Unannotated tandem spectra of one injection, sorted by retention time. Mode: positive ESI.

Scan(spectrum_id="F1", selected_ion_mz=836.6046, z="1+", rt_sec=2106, ions={227.1549: 100, 227.8299: 3, 359.3104: 1, 425.4553: 1, 487.3709: 4, 531.5128: 1, 651.6292: 14, 749.6586: 5, 777.7300: 1, 818.8029: 4, 819.6691: 17, 836.6139: 2})

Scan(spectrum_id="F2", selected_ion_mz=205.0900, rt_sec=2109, ions={85.1215: 3, 86.0613: 3, 95.1134: 14, 109.1330: 21, 123.1268: 4, 129.1731: 10, 135.1810: 23, 145.1567: 18, 147.1162: 25, 149.1021: 73, 161.0800: 24, 163.1396: 33, 164.1264: 16, 177.1411: 16, 187.1564: 100, 188.0734: 24})

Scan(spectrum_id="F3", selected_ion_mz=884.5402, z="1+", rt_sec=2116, ions={133.0849: 4, 160.9086: 1, 171.1375: 93, 184.0731: 7, 199.1683: 8, 223.9727: 3, 227.1998: 100, 228.2031: 3, 255.2310: 7, 283.2623: 100, 299.2017: 1, 315.6974: 2, 366.6861: 2, 480.8254: 2, 641.2109: 1, 647.1131: 2, 797.5006: 9, 810.5056: 1})

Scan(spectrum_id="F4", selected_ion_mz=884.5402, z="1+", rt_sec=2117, ions={227.1901: 75, 255.2894: 8, 283.2310: 100, 284.2700: 4, 359.2536: 5, 699.6445: 5, 715.9398: 5, 783.7124: 4, 797.7151: 35, 799.6670: 10, 807.5699: 4, 824.6091: 6, 825.6376: 9, 826.6912: 5, 848.5396: 5, 849.5032: 6, 866.8054: 23, 867.8119: 13})

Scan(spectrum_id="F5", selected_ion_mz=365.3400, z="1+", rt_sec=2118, ions={95.0854: 59, 97.1011: 34, 109.1010: 87, 111.1167: 31, 113.0595: 100, 123.0803: 38, 123.1166: 92, 127.0751: 33, 137.0958: 44, 137.1322: 80, 151.1114: 29, 151.1478: 66, 155.1064: 37, 165.1634: 30, 294.2786: 59, 319.3358: 28, 347.3294: 34, 365.3371: 88})

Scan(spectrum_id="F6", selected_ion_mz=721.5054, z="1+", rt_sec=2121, ions={146.9817: 3, 147.1163: 3, 160.0404: 3, 184.0728: 100, 185.0768: 8, 199.1316: 3, 213.1483: 9, 270.0105: 2, 309.2782: 10, 310.2810: 8, 311.2945: 4, 355.0107: 2, 369.3516: 6, 437.2065: 5, 465.2240: 2, 551.3331: 4, 611.1616: 2, 646.4182: 2})

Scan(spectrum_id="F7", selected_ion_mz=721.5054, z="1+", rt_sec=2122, ions={184.0808: 41, 309.2324: 34, 353.1772: 47, 468.5174: 22, 591.4149: 22, 606.6769: 60, 609.6521: 18, 623.6321: 27, 660.6862: 22, 661.6228: 53, 663.6158: 44, 665.5416: 22, 689.6735: 25, 702.7526: 28, 703.5966: 100, 704.5615: 39, 709.4813: 18, 712.6322: 27})

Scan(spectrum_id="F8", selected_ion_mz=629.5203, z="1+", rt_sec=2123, ions={133.0854: 1, 363.2728: 2, 364.2805: 1, 388.2794: 1, 431.3355: 20, 444.3434: 1, 461.3330: 3, 475.3979: 8, 487.3973: 3, 500.4052: 1, 517.3958: 39, 543.4604: 8, 556.4688: 1, 557.4766: 1, 573.4578: 1, 614.4966: 2, 629.5200: 100})

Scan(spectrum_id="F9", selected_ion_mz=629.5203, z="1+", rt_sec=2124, ions={362.3542: 1, 364.3744: 3, 390.3407: 1, 431.4059: 21, 461.4125: 5, 475.4113: 5, 486.4219: 2, 487.4709: 7, 500.5027: 2, 517.4415: 100, 518.2829: 2, 543.5172: 14, 556.6137: 1, 573.5161: 2, 599.6253: 2, 611.4948: 5, 612.5214: 6})

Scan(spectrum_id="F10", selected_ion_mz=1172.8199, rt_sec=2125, ions={255.2123: 100, 256.2161: 5, 283.1869: 3, 299.3051: 5, 359.3826: 4, 387.3406: 5, 431.3568: 2, 515.5533: 3, 557.5941: 2, 575.4374: 2, 585.5623: 4, 689.7115: 2, 838.7937: 3, 901.6516: 5, 929.6954: 4, 1154.9135: 16, 1155.9647: 23, 1156.8954: 2})

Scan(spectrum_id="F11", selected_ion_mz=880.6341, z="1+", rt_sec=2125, ions={111.0439: 3, 171.1376: 13, 199.1688: 2, 227.2001: 100, 255.2312: 2, 283.2626: 15})

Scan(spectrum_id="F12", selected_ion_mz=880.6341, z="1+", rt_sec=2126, ions={199.1474: 1, 227.1586: 100, 228.1810: 1, 255.2306: 4, 271.2205: 1, 283.2444: 20, 513.4458: 1, 793.5803: 4, 862.6722: 3, 863.6814: 12, 880.6403: 2})

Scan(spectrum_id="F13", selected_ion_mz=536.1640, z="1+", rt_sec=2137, ions={147.0650: 4, 149.0444: 50, 167.0549: 14, 221.0836: 11, 223.0629: 10, 225.0420: 4, 239.0943: 6, 281.0503: 60, 297.0817: 2, 299.0608: 100, 326.9648: 5, 341.0168: 8, 344.9754: 21, 355.0689: 2, 359.0275: 15, 415.0353: 43, 476.8683: 1, 503.1071: 3})

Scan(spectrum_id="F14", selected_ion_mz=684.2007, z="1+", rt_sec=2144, ions={149.0444: 31, 167.0548: 8, 221.0836: 32, 223.0627: 6, 225.0421: 30, 239.0941: 20, 266.9987: 3, 281.0503: 11, 285.0086: 23, 299.0609: 18, 341.0164: 52, 355.0688: 51, 359.0273: 100, 400.9838: 10, 418.9940: 5, 429.0878: 24, 475.0027: 5, 552.6055: 6})

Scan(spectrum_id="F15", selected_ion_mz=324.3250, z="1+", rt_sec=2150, ions={142.1490: 8, 156.0273: 9, 181.0503: 6, 198.1783: 16, 207.2260: 6, 209.8668: 10, 212.2343: 12, 225.2343: 7, 226.2622: 9, 238.2849: 11, 240.2715: 26, 264.2233: 12, 266.2218: 9, 267.2289: 9, 279.3204: 15, 282.2971: 22, 288.3026: 24, 306.3232: 100})

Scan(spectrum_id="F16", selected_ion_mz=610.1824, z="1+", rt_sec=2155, ions={149.0444: 16, 167.0549: 4, 221.0838: 25, 225.0424: 2, 239.0942: 15, 266.9979: 4, 268.9782: 1, 281.0504: 13, 285.0088: 27, 299.0609: 20, 344.9756: 5, 355.0690: 100, 359.0278: 1, 373.0800: 2, 400.9835: 11, 415.0350: 9, 418.9940: 7, 489.0542: 2})

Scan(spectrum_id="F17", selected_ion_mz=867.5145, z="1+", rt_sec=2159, ions={227.1857: 13, 255.2851: 8, 283.2492: 22, 385.3447: 100, 481.3226: 10, 483.3557: 9, 677.6703: 10, 682.7688: 12, 695.7048: 41, 713.7427: 10, 729.6130: 8, 769.7426: 14, 780.6434: 14, 782.7140: 47, 811.6036: 8, 831.5881: 16, 849.6471: 100, 850.8285: 17})

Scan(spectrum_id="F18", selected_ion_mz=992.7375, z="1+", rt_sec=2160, ions={277.1924: 47, 295.2532: 46, 333.2281: 33, 351.3398: 30, 489.5176: 17, 507.5241: 16, 515.5571: 17, 517.5239: 19, 533.4860: 17, 535.4979: 25, 609.7620: 18, 627.5643: 69, 645.5511: 100, 663.6536: 29, 809.7812: 18, 939.8940: 16, 974.8212: 16, 975.8071: 35})

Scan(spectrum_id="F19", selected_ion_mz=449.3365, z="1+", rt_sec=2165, ions={109.0436: 3, 123.1499: 6, 205.2288: 3, 221.2250: 4, 349.0719: 4, 351.3911: 4, 389.4277: 11, 391.4423: 8, 393.4398: 4, 403.4753: 5, 405.4470: 4, 413.3802: 9, 417.4595: 6, 419.4568: 37, 421.5017: 5, 431.3850: 100, 432.2583: 6, 433.2355: 5})

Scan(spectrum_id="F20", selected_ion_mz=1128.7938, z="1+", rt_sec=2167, ions={227.1588: 10, 255.1815: 100, 255.9572: 2, 271.1707: 3, 283.3119: 2, 299.2738: 3, 343.3275: 1, 359.3566: 2, 387.3892: 3, 497.1967: 1, 515.4166: 1, 559.5479: 2, 663.5878: 2, 857.6918: 2, 885.7316: 3, 1017.5747: 2, 1110.8524: 2, 1111.9476: 26})

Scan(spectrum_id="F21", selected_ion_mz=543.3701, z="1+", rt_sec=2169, ions={283.1794: 7, 340.3833: 7, 431.4088: 11, 467.4465: 6, 469.0284: 8, 483.3675: 15, 485.5000: 26, 487.3322: 37, 496.4301: 10, 498.3108: 12, 507.5103: 11, 508.4494: 12, 511.3658: 11, 515.4724: 9, 524.4966: 13, 525.4671: 100, 526.4144: 46, 527.3242: 10})

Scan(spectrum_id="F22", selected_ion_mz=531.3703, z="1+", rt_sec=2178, ions={221.1220: 14, 401.2866: 7, 415.3801: 6, 417.2880: 9, 419.2718: 11, 457.3926: 20, 471.2699: 20, 473.4794: 21, 475.3532: 76, 485.8947: 14, 486.5233: 13, 487.4791: 8, 495.5230: 11, 496.4385: 8, 499.3850: 6, 512.5718: 14, 513.4614: 100, 514.3520: 15})

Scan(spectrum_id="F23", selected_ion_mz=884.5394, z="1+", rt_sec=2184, ions={106.9050: 6, 171.1374: 9, 184.0723: 23, 223.9718: 5, 227.1998: 100, 283.2631: 11, 288.8944: 5, 641.0157: 5, 765.3669: 5, 785.8204: 6, 797.4971: 26, 802.7166: 5})

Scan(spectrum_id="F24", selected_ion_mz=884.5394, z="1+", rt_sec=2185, ions={223.9540: 13, 227.2099: 43, 465.2712: 14, 699.7501: 13, 752.4187: 14, 783.7430: 16, 796.8600: 20, 797.7311: 100, 798.7059: 39, 799.7134: 48, 825.7157: 33, 827.0613: 19, 841.6715: 24, 848.6572: 23, 849.7550: 33, 854.6663: 16, 866.7294: 63, 867.5623: 31})

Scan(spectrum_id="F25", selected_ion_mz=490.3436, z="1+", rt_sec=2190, ions={283.3443: 5, 328.4052: 5, 360.3474: 6, 371.3385: 5, 388.4492: 5, 389.4031: 6, 402.3428: 10, 403.2776: 5, 430.4236: 13, 432.5089: 13, 433.5077: 6, 434.3903: 10, 449.5034: 5, 454.4832: 8, 455.3457: 10, 472.4246: 100, 473.4549: 82, 481.8356: 14})

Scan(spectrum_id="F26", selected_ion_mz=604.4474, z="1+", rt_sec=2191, ions={132.0985: 100, 309.1153: 10, 459.3659: 8, 472.4005: 7, 473.4813: 10, 474.5059: 7, 492.4427: 9, 516.3868: 9, 519.1843: 13, 530.6097: 9, 544.5198: 16, 545.6895: 8, 546.4869: 15, 560.5435: 7, 568.6271: 8, 569.5834: 15, 586.4613: 84, 587.4674: 49})

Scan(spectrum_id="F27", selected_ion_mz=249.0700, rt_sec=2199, ions={118.0977: 32, 118.8408: 1, 123.1538: 3, 132.1267: 100, 132.9479: 5, 135.1614: 2, 161.1908: 2, 175.1482: 2, 176.0198: 2, 179.1767: 2, 189.2357: 4, 191.1982: 3, 193.1627: 2, 203.1887: 2, 207.2377: 4, 230.1570: 1, 231.2832: 23, 232.1765: 2})

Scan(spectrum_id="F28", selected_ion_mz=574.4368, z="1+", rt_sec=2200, ions={227.2046: 41, 255.2583: 41, 256.2390: 11, 283.2861: 15, 311.3290: 29, 473.3719: 73, 497.4273: 11, 514.5505: 13, 515.5100: 32, 516.4750: 100, 517.4697: 23, 518.6776: 29, 539.5252: 16, 542.5504: 12, 555.5421: 39, 556.5521: 82, 557.4424: 40, 565.1298: 12})

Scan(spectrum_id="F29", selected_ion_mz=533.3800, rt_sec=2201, ions={347.2944: 2, 373.3278: 2, 418.3847: 2, 433.4859: 2, 445.2550: 2, 459.4343: 3, 461.5263: 2, 473.4453: 40, 474.3588: 100, 475.3919: 12, 477.3615: 3, 489.0728: 4, 497.5516: 4, 501.4328: 2, 514.5883: 8, 515.4864: 32, 516.4434: 8, 524.9279: 2})

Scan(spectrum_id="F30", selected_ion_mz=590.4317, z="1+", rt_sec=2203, ions={97.0645: 5, 105.0475: 5, 112.9793: 6, 118.1223: 100, 121.0644: 20, 133.0854: 76, 139.0041: 5, 165.0902: 19, 177.1119: 14, 192.1210: 6, 197.1902: 13, 247.2049: 29, 291.2308: 47, 311.0750: 6, 361.1720: 7, 475.9381: 6, 581.9066: 7, 590.4258: 12})

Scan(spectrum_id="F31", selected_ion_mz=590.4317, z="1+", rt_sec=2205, ions={291.2784: 3, 402.2244: 2, 478.5134: 3, 492.7209: 3, 505.2898: 5, 530.4436: 9, 531.4811: 3, 532.4310: 4, 534.3887: 5, 545.4525: 3, 554.6257: 4, 555.4043: 5, 558.4535: 7, 571.5663: 3, 572.5388: 28, 573.4596: 100, 574.4401: 3, 582.3942: 3})

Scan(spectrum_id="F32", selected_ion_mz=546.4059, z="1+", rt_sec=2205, ions={109.1006: 5, 121.0643: 11, 123.0804: 10, 133.0854: 28, 165.0902: 11, 177.1109: 6, 247.2050: 8, 291.2313: 18, 307.1074: 7, 308.1115: 6, 308.3327: 7, 361.1914: 68, 363.1715: 24, 364.1741: 47, 417.2535: 100, 419.2314: 7, 420.2365: 18, 473.3164: 45})

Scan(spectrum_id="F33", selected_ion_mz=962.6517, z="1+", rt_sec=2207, ions={283.2601: 28, 309.3427: 23, 561.3629: 19, 602.4222: 15, 757.3970: 24, 817.5763: 13, 851.6331: 19, 870.2684: 18, 871.5284: 100, 878.6517: 20, 903.5836: 42, 904.7764: 14, 913.6412: 28, 927.1057: 36, 927.7145: 20, 928.6780: 12, 944.6361: 64, 945.7787: 50})

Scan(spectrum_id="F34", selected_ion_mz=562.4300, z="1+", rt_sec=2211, ions={329.0865: 13, 407.0416: 7, 418.7158: 6, 467.1238: 100, 473.3838: 10, 474.4311: 12, 475.3878: 17, 501.5804: 5, 502.5144: 16, 503.5391: 7, 504.5315: 8, 506.4978: 8, 526.4935: 8, 527.3265: 8, 530.5192: 7, 543.5282: 19, 544.5326: 81, 545.4333: 29})

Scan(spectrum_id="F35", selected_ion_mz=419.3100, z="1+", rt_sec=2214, ions={95.0854: 3, 97.1008: 3, 109.1010: 3, 121.1006: 2, 123.0799: 2, 123.1166: 5, 137.1328: 2, 149.0228: 25, 305.1285: 4, 306.1326: 13, 307.1355: 18, 360.8374: 3, 361.1917: 2, 362.1952: 32, 363.1980: 100, 401.3425: 2, 401.3881: 2, 402.3727: 2})

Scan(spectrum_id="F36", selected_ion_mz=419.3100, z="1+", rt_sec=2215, ions={85.0560: 11, 123.1195: 2, 127.0426: 42, 149.0620: 6, 167.0057: 6, 261.1643: 5, 274.3134: 5, 275.1990: 40, 279.2368: 3, 289.2144: 2, 293.1215: 40, 307.3208: 2, 361.2637: 5, 362.2321: 34, 363.2079: 100, 363.9793: 2, 401.3481: 25, 402.3925: 6})

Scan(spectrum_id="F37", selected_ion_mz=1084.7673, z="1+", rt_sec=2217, ions={227.1776: 45, 227.9388: 2, 255.2154: 100, 255.8535: 5, 271.2493: 2, 287.1530: 2, 299.2538: 3, 343.3221: 1, 359.3194: 3, 387.3652: 3, 487.4994: 2, 515.3435: 2, 531.4615: 1, 557.4716: 2, 603.4655: 1, 841.8167: 2, 1067.0999: 3, 1067.9539: 18})

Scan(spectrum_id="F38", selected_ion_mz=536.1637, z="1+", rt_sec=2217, ions={147.0652: 4, 149.0445: 63, 167.0550: 18, 221.0838: 11, 223.0630: 9, 225.0423: 9, 239.0942: 7, 281.0504: 62, 283.0287: 2, 285.0091: 1, 299.0609: 100, 324.9862: 1, 326.9646: 8, 341.0168: 7, 344.9756: 31, 355.0692: 2, 359.0274: 12, 415.0355: 13})

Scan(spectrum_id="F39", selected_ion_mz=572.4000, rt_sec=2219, ions={100.1119: 16, 106.9090: 2, 107.0860: 1, 133.0859: 4, 149.9075: 1, 154.1196: 3, 180.2048: 1, 209.0508: 2, 241.2773: 2, 248.8917: 2, 310.7007: 1, 417.2540: 2, 457.2977: 2, 458.2788: 15, 460.2236: 2, 514.3435: 100, 566.1001: 2, 572.3940: 5})

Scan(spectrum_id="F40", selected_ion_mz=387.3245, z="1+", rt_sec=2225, ions={149.1056: 2, 173.0724: 7, 189.1582: 1, 201.0751: 100, 201.9416: 2, 205.2000: 2, 217.2124: 2, 219.1018: 11, 231.2277: 1, 247.1496: 1, 255.1170: 3, 261.1306: 2, 313.2544: 2, 317.3707: 1, 331.1089: 6, 368.4258: 3, 369.3216: 16, 370.3296: 34})

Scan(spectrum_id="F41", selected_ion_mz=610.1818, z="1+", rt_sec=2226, ions={147.0650: 3, 149.0444: 46, 167.0549: 13, 221.0837: 54, 225.0423: 7, 239.0941: 33, 266.9981: 13, 268.9778: 3, 281.0502: 30, 285.0087: 96, 299.0608: 44, 326.9637: 4, 344.9754: 14, 355.0688: 100, 359.0273: 3, 400.9835: 26, 415.0353: 8, 418.9940: 16})

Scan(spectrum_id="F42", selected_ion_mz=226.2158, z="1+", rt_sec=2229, ions={100.1103: 23, 123.1462: 10, 127.1713: 3, 136.1744: 8, 142.1424: 3, 150.1007: 29, 155.1202: 7, 165.2167: 2, 166.0965: 51, 167.1807: 100, 168.1769: 3, 169.1993: 2, 184.1827: 3, 192.7717: 3, 198.2536: 3, 208.1395: 55, 209.2503: 16, 210.1450: 2})

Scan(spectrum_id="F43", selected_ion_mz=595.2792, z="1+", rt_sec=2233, ions={239.2148: 41, 311.3811: 3, 322.0375: 39, 371.2566: 2, 485.5861: 2, 497.4937: 2, 519.3546: 6, 531.7755: 2, 532.7104: 2, 535.3740: 4, 537.5044: 4, 539.4178: 2, 551.5217: 2, 559.6091: 3, 563.5839: 3, 576.5557: 11, 577.6172: 42, 578.3331: 100})

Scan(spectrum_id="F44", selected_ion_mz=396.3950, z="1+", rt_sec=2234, ions={191.2142: 4, 253.2408: 3, 267.3032: 3, 268.3311: 5, 284.3494: 10, 285.2339: 3, 309.6924: 4, 320.9706: 4, 323.3122: 3, 336.3421: 6, 340.4151: 5, 350.4235: 13, 351.3575: 3, 354.3781: 5, 366.4518: 4, 368.4500: 24, 378.4111: 100, 379.3494: 24})

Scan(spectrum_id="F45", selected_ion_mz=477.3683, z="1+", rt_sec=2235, ions={123.1014: 3, 151.1734: 7, 291.3290: 3, 323.1653: 4, 349.1487: 3, 365.4172: 3, 381.2085: 3, 403.4564: 7, 417.4379: 6, 419.4824: 7, 420.4068: 12, 421.3727: 21, 431.4908: 6, 441.5387: 11, 445.5015: 6, 458.4683: 10, 459.5204: 100, 460.4319: 22})

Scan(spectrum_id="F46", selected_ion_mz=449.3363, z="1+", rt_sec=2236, ions={109.1023: 4, 123.1481: 3, 165.1755: 3, 193.2068: 3, 281.2874: 3, 307.2963: 4, 361.4058: 5, 373.3472: 4, 375.4637: 5, 389.3427: 14, 391.3745: 6, 393.4477: 4, 403.4562: 6, 413.4334: 11, 419.4773: 15, 431.4342: 100, 432.4746: 11, 433.2589: 4})

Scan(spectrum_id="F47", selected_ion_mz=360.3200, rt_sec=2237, ions={191.2205: 4, 248.2147: 4, 260.2208: 5, 284.9329: 4, 297.3377: 5, 300.3489: 4, 302.2549: 4, 304.1703: 4, 305.1096: 100, 306.2848: 3, 321.6955: 3, 323.9330: 4, 325.2719: 7, 329.3781: 4, 332.3291: 8, 341.3669: 9, 342.3335: 37, 343.2173: 48})

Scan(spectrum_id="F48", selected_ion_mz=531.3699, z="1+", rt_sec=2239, ions={347.2928: 7, 401.2945: 10, 403.2925: 17, 418.4284: 14, 443.2741: 8, 455.5336: 7, 457.3350: 14, 459.5381: 19, 471.3675: 20, 473.4345: 26, 474.3187: 11, 475.3345: 72, 487.4753: 12, 495.4568: 8, 496.3694: 13, 512.5252: 20, 513.4665: 100, 514.4594: 18})

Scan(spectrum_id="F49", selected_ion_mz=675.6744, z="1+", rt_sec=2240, ions={104.9754: 7, 168.1876: 7, 184.0728: 100, 185.0772: 17, 246.9134: 6, 258.7989: 8, 276.1980: 7, 282.2655: 6, 301.2781: 5, 318.1962: 5, 321.3102: 11, 338.3397: 15, 356.2790: 5, 361.2415: 8, 415.3389: 6, 498.3898: 8, 556.1103: 6, 606.9999: 8})

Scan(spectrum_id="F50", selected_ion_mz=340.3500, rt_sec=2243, ions={136.1151: 2, 149.1734: 2, 150.1565: 3, 164.1869: 2, 171.1270: 2, 185.1607: 2, 207.2406: 2, 213.2414: 3, 227.2845: 4, 228.2477: 3, 280.2956: 2, 282.3315: 5, 283.3205: 3, 284.3329: 2, 305.3775: 56, 322.3961: 72, 323.3939: 100, 324.2815: 2})

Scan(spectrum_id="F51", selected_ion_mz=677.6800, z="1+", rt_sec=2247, ions={184.0728: 100, 201.0897: 14, 211.8745: 5, 223.2626: 6, 242.0523: 6, 274.1947: 5, 302.7680: 5, 310.2859: 11, 312.8105: 6, 342.1953: 7, 527.8586: 6, 579.9666: 6})

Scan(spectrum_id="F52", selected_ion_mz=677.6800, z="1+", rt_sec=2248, ions={184.0602: 3, 338.3740: 53, 339.3919: 100, 340.3723: 62, 575.4745: 1, 596.5609: 3, 601.5172: 2, 603.4633: 2, 617.5331: 5, 619.6481: 4, 620.5784: 1, 621.5328: 5, 628.5876: 2, 631.7858: 2, 645.8640: 3, 659.5934: 17, 660.7567: 5, 661.6384: 5})

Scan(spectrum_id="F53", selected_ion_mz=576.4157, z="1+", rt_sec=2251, ions={309.3275: 15, 474.0302: 6, 489.3308: 17, 500.4654: 9, 515.4686: 18, 516.4955: 19, 517.4526: 12, 518.5250: 21, 520.5769: 11, 529.5389: 9, 530.5557: 10, 531.4655: 7, 533.4841: 9, 540.6053: 12, 541.4372: 10, 557.6575: 51, 558.6393: 100, 559.5262: 53})

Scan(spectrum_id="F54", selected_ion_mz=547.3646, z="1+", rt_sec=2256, ions={93.0696: 1, 95.0855: 3, 97.1012: 1, 109.1007: 3, 111.1167: 1, 121.1005: 2, 123.1161: 3, 135.1167: 3, 199.1689: 98, 210.1854: 2, 227.2001: 100, 233.1496: 2, 377.1873: 2, 433.2457: 3})

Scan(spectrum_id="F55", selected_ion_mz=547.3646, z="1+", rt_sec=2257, ions={199.1254: 81, 199.9284: 2, 227.1758: 100, 331.3826: 2, 435.3292: 4, 471.4053: 3, 473.7076: 3, 487.5314: 3, 488.4315: 7, 489.3812: 23, 490.5717: 5, 506.4778: 3, 512.6782: 4, 513.3998: 4, 516.5906: 12, 529.6614: 16, 530.6654: 44, 531.4681: 88})

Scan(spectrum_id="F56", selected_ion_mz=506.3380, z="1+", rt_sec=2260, ions={143.0916: 4, 283.3096: 4, 376.2959: 6, 394.6822: 4, 408.3913: 12, 418.4575: 4, 420.3215: 4, 445.9276: 5, 446.5330: 10, 447.4496: 5, 448.4984: 9, 450.8242: 7, 460.6801: 6, 470.5148: 11, 471.4058: 5, 488.4113: 100, 489.3768: 32, 497.3738: 5})

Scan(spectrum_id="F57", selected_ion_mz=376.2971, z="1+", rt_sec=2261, ions={96.9610: 12, 109.0957: 10, 111.1217: 12, 123.0310: 15, 157.1738: 25, 193.2159: 14, 249.1247: 14, 299.2304: 15, 316.1920: 39, 318.1944: 10, 320.3037: 13, 321.1945: 12, 334.2057: 12, 340.3349: 19, 341.2126: 27, 357.4165: 17, 358.3435: 100, 359.2111: 86})

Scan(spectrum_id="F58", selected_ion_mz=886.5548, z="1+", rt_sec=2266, ions={485.3184: 68, 509.2658: 100, 549.4255: 10, 580.5685: 9, 602.3736: 9, 687.7942: 9, 701.8148: 36, 756.6206: 9, 766.6144: 8, 799.6940: 28, 810.5854: 13, 826.6077: 16, 827.7734: 14, 828.6638: 11, 851.9243: 8, 854.6688: 19, 868.7046: 37, 869.7241: 17})

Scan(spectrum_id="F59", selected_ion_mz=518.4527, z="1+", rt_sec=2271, ions={251.2005: 6, 277.2438: 3, 363.3906: 11, 389.3975: 3, 406.3885: 100, 407.0555: 6, 473.4993: 2, 500.5540: 2, 501.4588: 2})

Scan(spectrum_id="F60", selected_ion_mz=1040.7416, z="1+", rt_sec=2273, ions={227.1562: 55, 255.1668: 100, 255.9285: 2, 271.1741: 1, 299.2751: 1, 315.2882: 1, 359.3614: 3, 387.3735: 4, 487.4755: 2, 515.4574: 2, 559.4818: 3, 575.4564: 2, 603.4493: 1, 619.3752: 1, 769.6549: 1, 797.8002: 1, 1022.7776: 2, 1023.8458: 14})

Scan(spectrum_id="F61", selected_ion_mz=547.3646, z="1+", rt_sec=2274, ions={237.0946: 4, 389.3136: 4, 435.4174: 4, 447.5136: 4, 473.4759: 10, 487.4454: 13, 489.4576: 14, 491.4659: 6, 501.5284: 10, 502.5233: 5, 503.5162: 6, 504.4589: 5, 511.3806: 18, 515.6067: 5, 528.6569: 17, 529.5300: 100, 530.4417: 54, 538.4573: 6})

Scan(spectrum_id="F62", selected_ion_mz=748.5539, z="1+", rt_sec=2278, ions={184.1101: 3, 199.1595: 2, 227.2195: 100, 255.1959: 3, 487.3139: 2, 549.4595: 1, 563.6246: 2, 650.6884: 2, 730.8094: 10, 731.6289: 46})

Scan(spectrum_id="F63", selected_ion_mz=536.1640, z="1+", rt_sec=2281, ions={147.0655: 3, 149.0446: 52, 167.0550: 15, 221.0838: 11, 223.0630: 10, 225.0425: 4, 239.0941: 7, 281.0504: 63, 283.0300: 1, 297.0825: 1, 299.0610: 100, 326.9648: 5, 341.0167: 10, 344.9756: 22, 355.0688: 3, 359.0274: 17, 415.0355: 47, 503.1062: 3})

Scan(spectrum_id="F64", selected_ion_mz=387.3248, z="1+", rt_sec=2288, ions={135.1114: 1, 145.0518: 2, 173.0456: 7, 201.0679: 100, 219.0703: 9, 243.1881: 2, 255.1673: 1, 261.2338: 2, 269.2598: 2, 313.0900: 2, 327.2906: 1, 331.2787: 3, 334.3304: 1, 352.3709: 4, 359.2932: 1, 368.3369: 2, 369.3056: 13, 370.3032: 25})

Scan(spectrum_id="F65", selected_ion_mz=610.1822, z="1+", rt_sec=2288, ions={147.0651: 1, 149.0444: 16, 167.0548: 5, 221.0836: 26, 225.0423: 3, 239.0942: 16, 266.9979: 4, 281.0502: 12, 285.0087: 27, 299.0607: 21, 344.9754: 5, 355.0688: 100, 359.0283: 1, 373.0786: 2, 400.9834: 11, 415.0353: 10, 418.9937: 8, 489.0542: 2})

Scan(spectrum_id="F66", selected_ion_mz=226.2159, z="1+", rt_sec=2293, ions={86.1101: 25, 123.0733: 5, 127.1279: 6, 136.0826: 6, 150.1490: 20, 152.1013: 3, 155.0520: 4, 156.0603: 3, 166.1132: 42, 167.1516: 100, 168.1392: 6, 169.1486: 3, 180.2074: 6, 184.1766: 7, 192.2091: 4, 194.2135: 4, 208.1747: 36, 209.1956: 23})

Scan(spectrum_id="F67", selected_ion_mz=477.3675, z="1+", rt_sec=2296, ions={123.1132: 5, 209.1313: 5, 335.3715: 6, 337.3996: 4, 389.3925: 4, 401.4418: 5, 417.4489: 11, 419.4930: 10, 421.3701: 8, 431.3513: 9, 433.4724: 4, 435.3759: 5, 441.3988: 8, 442.3672: 4, 445.4772: 14, 446.4944: 4, 459.4552: 100, 460.4109: 31})

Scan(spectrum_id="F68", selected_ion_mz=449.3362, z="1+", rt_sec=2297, ions={109.1363: 3, 123.0861: 5, 140.0778: 5, 165.1732: 4, 337.3251: 5, 349.3424: 5, 389.2328: 10, 390.1322: 4, 391.3151: 10, 392.4333: 6, 393.3035: 7, 403.4748: 4, 413.3268: 9, 417.4656: 5, 419.4964: 8, 431.3769: 100, 432.3225: 11, 433.1780: 5})

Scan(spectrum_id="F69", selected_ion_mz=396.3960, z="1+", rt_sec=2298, ions={95.0854: 3, 97.1009: 2, 99.0802: 1, 109.1009: 3, 111.1167: 2, 123.1163: 2, 137.1318: 1, 214.2155: 1, 282.3142: 2, 312.3259: 3, 322.3448: 2, 323.3298: 100, 336.3614: 24, 354.3712: 32, 368.3869: 2, 378.3713: 6})

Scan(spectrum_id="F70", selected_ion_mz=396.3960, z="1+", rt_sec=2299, ions={97.1258: 2, 109.1172: 2, 283.3071: 1, 321.1485: 2, 323.3988: 100, 324.3768: 6, 335.4146: 2, 337.3946: 7, 338.3666: 5, 340.3381: 5, 351.4237: 2, 352.4279: 3, 354.4085: 47, 355.3994: 4, 361.3268: 2, 364.4321: 2, 378.4120: 51, 379.3818: 12})

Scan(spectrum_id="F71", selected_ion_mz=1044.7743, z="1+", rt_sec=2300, ions={95.0854: 2, 199.1686: 5, 227.2001: 98, 255.2311: 100, 256.2350: 1, 283.2625: 6})

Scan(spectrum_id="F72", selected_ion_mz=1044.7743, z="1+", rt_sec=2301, ions={227.1755: 51, 228.0981: 2, 255.2454: 100, 283.3187: 11, 343.3479: 3, 359.4384: 6, 371.3288: 2, 445.4543: 2, 773.6262: 3, 865.3945: 2, 973.9149: 2, 983.0024: 2, 984.9613: 2, 992.2740: 2, 1012.8760: 2, 1020.4191: 2, 1026.7151: 4, 1028.0247: 14})

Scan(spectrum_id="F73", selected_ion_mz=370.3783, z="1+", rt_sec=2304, ions={118.0482: 4, 123.1169: 3, 141.8703: 3, 151.1389: 2, 281.2387: 2, 296.3026: 6, 300.3560: 4, 309.1978: 2, 310.3641: 11, 311.1581: 4, 312.3101: 2, 325.3965: 14, 328.2498: 8, 334.3029: 5, 338.3266: 5, 342.3170: 44, 352.3385: 100, 353.2787: 28})

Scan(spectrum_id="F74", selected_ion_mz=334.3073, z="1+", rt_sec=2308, ions={101.0355: 23, 109.0969: 31, 111.1068: 9, 112.9730: 12, 115.1152: 11, 123.1270: 20, 149.0723: 11, 157.1053: 11, 167.1865: 8, 169.1117: 14, 171.0825: 31, 194.2370: 13, 264.2500: 8, 271.1174: 14, 292.2239: 8, 299.1526: 27, 316.2649: 100, 317.1826: 61})

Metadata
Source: Homo sapiens
MS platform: LTQ Orbitrap Velos
Method: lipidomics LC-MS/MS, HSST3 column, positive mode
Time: 0 h
Treatment: mock infection (control)
Material: primary lung fibroblasts
Project: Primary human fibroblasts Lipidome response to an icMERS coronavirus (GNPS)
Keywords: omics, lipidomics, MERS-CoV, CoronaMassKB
